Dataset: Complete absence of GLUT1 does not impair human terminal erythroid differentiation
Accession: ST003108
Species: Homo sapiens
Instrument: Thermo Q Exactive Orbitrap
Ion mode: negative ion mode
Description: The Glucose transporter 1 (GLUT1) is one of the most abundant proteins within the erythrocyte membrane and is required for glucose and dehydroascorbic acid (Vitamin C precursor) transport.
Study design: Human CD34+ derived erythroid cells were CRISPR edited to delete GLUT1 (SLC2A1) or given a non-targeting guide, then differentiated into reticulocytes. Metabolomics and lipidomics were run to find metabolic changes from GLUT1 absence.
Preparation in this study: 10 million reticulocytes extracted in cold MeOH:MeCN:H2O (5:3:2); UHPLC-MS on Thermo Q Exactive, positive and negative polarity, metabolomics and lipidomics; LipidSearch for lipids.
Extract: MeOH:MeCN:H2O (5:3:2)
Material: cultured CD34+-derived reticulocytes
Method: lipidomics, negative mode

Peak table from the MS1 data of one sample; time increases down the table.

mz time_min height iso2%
455.1659 4.48 3.0e4 -
311.1505 4.48 1.9e4 -
289.0320 4.48 1.7e4 -
287.1867 4.48 1.5e4 -
223.9844 4.48 1.5e4 -
385.2235 4.48 1.5e4 -
253.1809 4.48 1.5e4 -
244.9756 4.48 1.4e4 -
207.1386 4.49 3.2e4 -
273.0982 4.49 2.8e4 -
283.1555 4.49 2.2e4 -
297.1346 4.49 2.1e4 -
447.1346 4.49 3.5e4 -
197.1541 4.49 1.9e4 -
264.9502 4.49 1.6e4 -
297.1710 4.49 1.5e4 -
701.3338 4.50 2.9e4 -
327.2545 4.50 2.0e4 -
271.1554 4.50 2.0e4 -
283.1191 4.50 2.0e4 -
475.2549 4.50 1.4e4 -
243.0874 4.51 2.2e4 -
459.2244 4.51 2.0e4 -
445.2086 4.51 1.8e4 -
313.2021 4.51 1.5e4 -
241.0564 4.51 1.4e4 -
239.0960 4.52 4.3e4 -
391.2863 4.52 4.0e4 -
389.1824 4.52 2.4e4 -
245.9837 4.52 2.0e4 -
615.2977 4.52 1.6e4 -
526.2531 4.52 1.1e5 -
287.1140 4.52 3.4e4 -
761.3912 4.52 1.9e4 -
145.0859 4.52 1.8e4 -
399.2389 4.52 1.6e4 -
249.8168 4.52 1.5e4 -
461.2395 4.52 1.4e4 -
403.0004 4.53 3.5e4 -
320.9973 4.53 2.4e4 -
297.2800 4.53 2.1e4 -
398.1159 4.53 1.8e4 -
695.3004 4.53 1.6e4 -
371.0660 4.53 1.6e4 -
130.9950 4.53 1.3e4 -
720.3475 4.53 1.3e4 -
567.0066 4.54 2.6e4 -
551.0328 4.54 2.1e4 -
362.0449 4.54 2.1e4 -
209.9587 4.54 1.8e4 -
227.9729 4.54 1.7e4 -
313.1659 4.55 3.3e4 -
257.1759 4.55 2.9e4 -
423.3848 4.55 2.0e4 -
251.1289 4.55 1.5e4 -
313.2387 4.55 2.5e4 -
417.2132 4.55 2.5e4 -
1157.1696 4.55 1.9e4 -
299.1139 4.55 1.9e4 -
417.1922 4.56 1.2e5 -
326.1880 4.56 3.4e4 -
187.0605 4.56 3.2e4 -
331.1403 4.56 3.0e4 -
283.1919 4.56 2.6e4 -
343.2127 4.56 2.1e4 -
201.1491 4.56 1.5e4 -
173.0447 4.57 6.3e4 -
485.0037 4.57 2.7e4 -
255.0877 4.57 2.1e4 -
375.2020 4.57 1.9e4 -
170.1178 4.57 1.4e4 -
194.8529 4.58 2.1e4 -
303.1449 4.58 1.8e4 -
438.1077 4.58 1.7e4 -
234.1579 4.58 1.5e4 -
582.9811 4.58 1.5e4 -
415.2342 4.58 2.4e4 -
193.0864 4.58 1.6e4 -
453.3954 4.58 1.5e4 -
220.9204 4.59 1.5e4 -
241.9729 4.59 1.3e4 -
534.1345 4.59 1.2e4 -
221.0815 4.60 4.4e4 -
317.1607 4.60 4.1e4 -
311.1504 4.60 1.8e4 -
329.1246 4.60 1.5e4 -
139.0753 4.60 1.4e4 -
330.2920 4.60 1.4e4 -
301.1447 4.61 7.4e4 -
145.8644 4.61 3.3e4 -
347.1715 4.61 1.9e4 -
169.0498 4.61 1.7e4 -
431.1934 4.61 1.7e4 -
327.2179 4.61 1.5e4 -
353.1993 4.61 1.4e4 -
253.1808 4.61 1.3e4 -
501.2056 4.61 7.7e4 -
1159.1700 4.61 2.4e4 -
144.1100 4.61 1.6e4 -
299.0443 4.61 1.5e4 -
594.1235 4.61 1.4e4 -
271.1917 4.62 2.5e4 -
269.1396 4.62 2.2e4 -
357.1562 4.62 2.1e4 -
425.3642 4.62 1.7e4 -
695.2997 4.62 1.6e4 -
227.9896 4.62 1.6e4 -
325.1664 4.62 1.6e4 -
383.3171 4.62 1.5e4 -
295.2281 4.62 1.4e4 -
437.2085 4.63 6.2e4 -
489.2499 4.63 5.9e4 -
137.0266 4.63 4.4e4 -
719.3444 4.63 2.7e4 -
376.1853 4.63 2.1e4 -
207.0696 4.63 1.9e4 -
383.2808 4.63 1.8e4 -
223.1449 4.63 1.7e4 -
181.0710 4.64 1.7e4 -
227.0923 4.64 3.2e4 -
478.2165 4.64 2.1e4 -
399.2027 4.64 1.8e4 -
285.0982 4.64 1.5e4 -
415.1980 4.65 2.5e4 -
341.1609 4.65 1.8e4 -
534.3543 4.65 1.6e4 -
130.9950 4.65 1.5e4 -
131.0701 4.65 1.5e4 -
818.5926 4.65 1.4e4 -
265.9472 4.66 5.6e4 -
369.3013 4.66 2.6e4 -
371.2077 4.66 2.5e4 -
343.1772 4.66 2.4e4 -
253.1447 4.66 1.7e4 -
253.1080 4.66 1.4e4 -
223.9844 4.66 1.3e4 -
366.2688 4.66 1.3e4 -
297.1711 4.66 1.3e4 -
418.1957 4.66 3.4e4 -
281.1248 4.66 1.8e4 -
227.1076 4.67 5.2e4 -
255.1240 4.67 2.6e4 -
371.1717 4.67 2.6e4 -
209.9588 4.67 2.1e4 -
317.1969 4.67 1.5e4 -
158.0813 4.67 1.4e4 -
201.1491 4.67 1.3e4 -
145.8643 4.68 3.5e4 -
355.2857 4.68 1.9e4 -
695.2998 4.68 1.8e4 -
241.9730 4.68 1.6e4 -
398.1159 4.68 1.6e4 -
431.0523 4.68 1.6e4 -
257.1031 4.69 3.9e4 -
301.1300 4.69 3.0e4 -
343.1404 4.69 2.4e4 -
375.1665 4.69 2.0e4 -
287.1866 4.69 1.8e4 -
347.0354 4.69 1.6e4 -
299.2231 4.69 1.6e4 -
289.1294 4.69 2.6e4 -
245.1394 4.69 2.5e4 -
337.0229 4.69 1.9e4 -
269.1033 4.69 1.6e4 -
431.1932 4.69 1.6e4 -
198.9071 4.70 1.8e5 -
335.0260 4.70 2.3e4 -
221.9708 4.70 2.3e4 -
245.9836 4.70 1.8e4 -
473.2393 4.70 1.6e4 -
218.9218 4.71 3.1e4 -
377.0859 4.71 2.4e4 -
154.9328 4.71 1.7e4 -
191.8576 4.72 2.0e5 -
242.9665 4.72 1.4e5 64
143.8675 4.72 6.9e4 -
155.9102 4.72 6.2e4 -
213.9259 4.72 4.9e4 -
157.9073 4.72 4.1e4 -
257.9473 4.72 3.9e4 -
222.9518 4.72 3.9e4 -
145.8645 4.72 3.8e4 -
188.8832 4.72 2.6e4 -
195.8506 4.72 2.1e4 -
207.0105 4.72 2.0e4 -
194.8771 4.72 2.0e4 -
249.8168 4.72 2.0e4 -
181.9520 4.72 1.8e4 -
247.8200 4.72 1.5e4 -
218.8762 4.73 2.0e5 -
192.9581 4.73 1.6e5 -
211.9289 4.73 1.3e5 -
193.8535 4.73 9.5e4 -
220.8727 4.73 7.5e4 -
195.9326 4.73 7.2e4 -
194.9551 4.73 6.0e4 -
146.8624 4.73 5.1e4 -
213.9055 4.73 4.5e4 -
220.9957 4.73 4.2e4 -
179.9548 4.73 4.2e4 -
